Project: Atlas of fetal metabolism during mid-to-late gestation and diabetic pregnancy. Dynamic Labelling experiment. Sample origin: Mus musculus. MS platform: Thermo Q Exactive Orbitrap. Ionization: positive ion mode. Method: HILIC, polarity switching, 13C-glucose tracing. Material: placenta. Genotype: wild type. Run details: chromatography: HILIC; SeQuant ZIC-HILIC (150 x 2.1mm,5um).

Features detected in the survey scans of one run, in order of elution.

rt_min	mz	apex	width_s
0.29	370.233	7.8e3	93
0.35	90.092	6.0e4	17
0.35	541.982	3.7e3	33
0.35	253.154	2.8e3	27
0.41	251.000	3.7e3	23
0.41	388.253	2.4e3	20
0.46	101.071	3.0e3	63
0.46	148.097	2.5e3	27
0.51	95.086	1.2e5	13
0.51	234.089	4.3e3	50
0.51	251.200	4.1e3	36
0.51	249.185	3.3e3	23
0.51	121.065	2.8e3	46
0.57	194.129	3.6e3	16
0.63	259.169	4.3e3	36
0.63	308.196	4.3e3	69
0.63	294.133	4.0e3	26
0.63	145.097	3.4e3	39
0.63	97.076	3.2e3	60
0.68	95.086	1.1e5	36
0.73	95.061	8.9e4	26
0.73	339.620	3.3e3	37
0.73	265.165	3.1e3	20
0.73	186.149	2.8e3	46
0.79	90.092	6.6e4	23
0.79	141.113	2.1e4	62
0.79	88.022	3.7e3	26
0.85	335.157	5.0e3	63
0.85	141.102	3.8e3	60
0.85	153.066	3.8e3	56
0.85	222.148	3.5e3	36
0.85	187.225	3.5e3	69
0.85	504.860	3.2e3	26
0.90	421.199	4.2e3	60
0.90	148.112	3.3e3	69
0.95	212.081	1.2e4	33
0.95	252.025	4.6e3	46
0.95	243.133	3.3e3	36
0.95	214.984	3.1e3	33
0.95	210.185	3.1e3	46
